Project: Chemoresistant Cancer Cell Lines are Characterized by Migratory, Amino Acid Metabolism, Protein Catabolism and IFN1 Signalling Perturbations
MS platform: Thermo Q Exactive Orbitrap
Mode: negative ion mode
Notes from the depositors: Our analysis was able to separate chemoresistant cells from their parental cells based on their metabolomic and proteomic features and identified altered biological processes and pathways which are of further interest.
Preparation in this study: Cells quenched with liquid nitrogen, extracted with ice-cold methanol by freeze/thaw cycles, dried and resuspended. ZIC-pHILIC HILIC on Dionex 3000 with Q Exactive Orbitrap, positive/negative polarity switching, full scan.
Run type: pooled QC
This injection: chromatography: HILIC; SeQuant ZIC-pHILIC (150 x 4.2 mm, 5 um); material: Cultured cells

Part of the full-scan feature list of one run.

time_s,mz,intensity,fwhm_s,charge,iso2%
755,597.385,1.2e6,16,-,-
755,145.083,6.0e5,11,-,-
756,246.944,2.7e6,12,-,-
756,334.657,1.7e6,14,-,-
756,148.058,1.0e6,12,-,-
756,336.655,7.0e5,15,-,-
756,346.840,6.4e5,6,-,-
756,221.789,5.0e5,5,-,-
757,330.662,2.5e6,14,-,-
757,342.845,2.5e6,11,-,-
757,144.169,2.0e6,4,-,-
757,145.940,2.0e6,6,-,-
757,145.023,1.4e6,6,-,-
757,353.030,1.3e6,9,-,-
757,207.025,8.7e5,14,-,-
757,208.970,8.3e5,8,-,-
757,355.028,6.2e5,7,-,-
757,218.792,5.4e5,11,-,-
757,218.828,5.2e5,35,-,-
758,344.842,1.6e6,11,-,-
758,511.744,7.9e5,13,-,-
758,92.067,3.9e5,18,-,-
759,332.659,2.9e6,14,-,-
759,127.040,2.3e6,13,-,-
759,340.847,1.6e6,10,-,-
759,206.972,1.4e6,13,-,-
759,229.033,1.2e6,11,-,-
759,328.664,1.1e6,14,-,-
759,295.905,5.6e5,10,-,-
759,167.032,3.7e6,13,-,-
759,422.811,2.7e6,10,-,-
759,420.814,1.7e6,13,-,-
759,313.090,1.1e6,9,-,-
759,291.108,8.8e5,9,-,-
759,145.936,8.8e5,14,-,-
759,144.173,8.6e5,13,-,-
759,272.996,7.2e5,10,-,-
759,203.824,6.4e5,10,-,-
760,207.051,9.7e5,10,-,-
760,598.389,4.9e5,11,-,-
761,424.810,1.7e6,11,-,-
761,572.079,1.3e6,10,-,-
761,205.822,6.9e5,8,-,-
761,426.808,6.3e5,13,-,-
761,221.811,5.6e5,12,-,-
761,470.632,4.7e5,8,-,-
762,145.025,2.0e6,5,-,-
762,145.094,1.2e6,7,-,-
764,222.098,2.5e6,14,-,-
764,293.769,5.8e5,6,-,-
764,370.087,5.5e5,6,-,-
764,176.071,5.2e5,40,-,-
764,199.134,4.0e5,43,-,-
765,145.028,3.4e6,12,-,-
765,145.077,1.9e6,11,-,-
765,149.045,8.8e5,15,-,-
765,293.175,6.0e5,25,-,-
765,145.008,4.6e5,6,-,-
766,348.106,8.2e5,8,-,-
766,232.928,5.2e5,9,-,-
766,199.170,4.0e5,69,-,-
767,245.043,2.1e6,13,-,-
767,168.077,5.7e5,10,-,-
768,341.171,7.0e5,11,-,-
768,295.084,5.8e5,8,-,-
768,422.054,5.8e5,13,-,-
768,119.050,4.3e5,14,-,-
768,391.154,4.2e5,11,-,-
768,476.626,5.6e5,65,-,-
769,487.305,9.1e5,17,-,-
769,180.050,8.5e5,14,-,-
769,241.988,6.0e5,15,-,-
769,220.059,4.1e5,14,-,-
770,405.103,1.9e6,13,-,-
770,163.039,6.7e5,15,-,-
770,740.497,5.2e5,22,-,-
771,105.019,2.3e6,12,-,-
771,190.093,1.4e6,15,-,-
771,277.965,1.0e6,15,-,-
771,332.135,5.2e5,9,-,-
771,586.177,5.1e5,10,-,-
771,259.990,4.5e5,14,-,-
772,279.962,7.4e5,14,-,-
772,427.085,7.0e5,13,1,-
772,175.061,6.6e5,16,-,-
773,290.088,2.2e6,12,1,-
773,361.140,7.8e5,9,-,-
773,662.101,6.6e5,30,-,-
774,242.041,3.6e6,18,-,-
775,406.106,4.8e5,13,-,-
776,323.694,5.0e5,57,-,-
776,533.050,4.3e5,10,-,-
777,308.012,2.2e6,18,1,-
777,348.005,8.5e5,16,-,-
777,452.331,5.5e5,30,-,-
778,218.049,6.3e5,13,-,-
778,243.044,4.2e5,15,-,-
779,515.328,4.0e5,20,-,-
780,313.735,4.9e5,26,-,-
782,173.093,1.3e6,18,-,-
